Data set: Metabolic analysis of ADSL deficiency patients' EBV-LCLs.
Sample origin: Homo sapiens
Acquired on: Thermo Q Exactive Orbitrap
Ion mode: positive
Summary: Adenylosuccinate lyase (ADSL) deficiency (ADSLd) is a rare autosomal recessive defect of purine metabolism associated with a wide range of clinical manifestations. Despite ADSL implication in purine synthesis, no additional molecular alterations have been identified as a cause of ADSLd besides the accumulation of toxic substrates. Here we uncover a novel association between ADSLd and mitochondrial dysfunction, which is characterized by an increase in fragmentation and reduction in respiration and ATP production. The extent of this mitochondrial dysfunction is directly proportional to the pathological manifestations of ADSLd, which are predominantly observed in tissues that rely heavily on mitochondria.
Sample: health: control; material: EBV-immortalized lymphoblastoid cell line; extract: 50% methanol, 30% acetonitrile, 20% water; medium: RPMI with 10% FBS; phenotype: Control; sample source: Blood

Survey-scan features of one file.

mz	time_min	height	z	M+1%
243.134	8.36	8.3e4	-	-
332.005	8.39	1.5e5	-	-
171.120	8.41	8.7e4	-	-
244.079	8.41	8.0e4	-	-
86.060	8.43	5.4e5	-	-
111.067	8.43	3.4e5	-	-
132.066	8.43	2.5e5	-	-
512.415	8.43	1.1e5	-	-
228.084	8.43	1.0e5	-	-
318.900	8.45	1.0e5	-	-
296.051	8.47	1.4e5	-	-
362.023	8.49	8.7e4	-	-
115.075	8.49	8.1e4	-	-
117.066	8.51	1.7e5	-	-
256.059	8.51	1.6e5	-	-
212.065	8.51	1.5e5	-	-
276.196	8.53	2.1e5	-	-
344.091	8.53	8.4e4	-	-
124.075	8.53	8.1e4	-	-
190.957	8.53	7.9e4	-	-
159.076	8.55	2.3e5	-	-
206.114	8.55	2.0e5	-	-
202.922	8.55	1.1e5	-	-
153.066	8.55	8.6e4	-	-
139.050	8.58	1.7e5	-	-
360.047	8.58	1.0e5	-	-
171.120	8.58	8.8e4	-	-
275.135	8.60	9.8e4	-	-
180.087	8.62	5.4e5	-	-
155.118	8.62	8.1e4	-	-
274.910	8.64	1.8e5	-	-
309.204	8.64	1.1e5	-	-
90.055	8.66	2.1e5	-	-
234.918	8.68	3.6e5	-	-
171.107	8.68	7.9e4	-	-
126.055	8.70	4.2e5	-	-
185.056	8.70	3.7e5	-	-
168.946	8.70	3.4e5	-	-
98.984	8.70	3.0e5	-	-
167.082	8.70	1.4e5	-	-
259.092	8.70	8.9e4	-	-
290.161	8.72	1.4e5	-	-
320.243	8.72	1.1e5	-	-
240.108	8.74	1.8e5	-	-
139.050	8.77	1.7e5	-	-
130.086	8.79	3.0e5	-	-
101.060	8.79	1.4e5	-	-
405.200	8.81	4.3e5	-	-
226.068	8.81	1.3e5	-	-
263.074	8.83	1.9e5	-	-
296.918	8.83	1.1e5	-	-
171.105	8.83	1.1e5	-	-
212.126	8.85	1.8e5	-	-
219.098	8.85	1.2e5	-	-
218.102	8.85	1.1e5	-	-
171.120	8.85	8.8e4	-	-
189.074	8.85	8.1e4	-	-
239.148	8.87	2.4e5	-	-
256.166	8.87	2.3e5	-	-
134.081	8.87	2.1e5	-	-
358.050	8.87	1.1e5	-	-
212.081	8.89	1.1e5	-	-
244.079	8.89	9.5e4	-	-
158.154	8.93	9.0e5	-	-
139.050	8.93	1.7e5	-	-
168.077	8.93	1.5e5	-	-
159.996	8.93	1.1e5	-	-
194.129	8.93	8.4e4	-	-
305.070	8.96	2.2e5	-	-
269.994	8.96	1.9e5	-	-
179.128	8.96	8.1e4	-	-
74.060	8.98	7.3e5	-	-
164.029	8.98	6.9e5	-	-
204.022	8.98	1.2e5	-	-
142.117	8.98	1.0e5	-	-
112.039	8.98	8.2e4	-	-
169.134	8.98	7.8e4	-	-
275.103	9.00	5.9e5	-	-
375.117	9.00	3.1e5	-	-
212.081	9.00	1.3e5	-	-
226.107	9.00	1.1e5	-	-
159.157	9.00	9.8e4	-	-
98.060	9.00	9.6e4	-	-
212.113	9.00	8.5e4	-	-
104.074	9.00	8.2e4	-	-
596.216	9.00	7.8e4	-	-
168.066	9.02	1.2e5	-	-
261.160	9.02	8.7e4	-	-
221.138	9.02	8.1e4	-	-
385.129	9.04	5.4e5	1	20
258.110	9.04	2.8e5	-	-
84.044	9.04	1.3e5	-	-
111.044	9.04	1.2e5	-	-
358.197	9.04	1.0e5	-	-
446.066	9.04	9.9e4	-	-
448.063	9.04	9.2e4	-	-
251.175	9.04	8.8e4	-	-
311.026	9.06	3.0e5	-	-
193.095	9.06	3.0e5	-	-
204.087	9.06	2.1e5	-	-
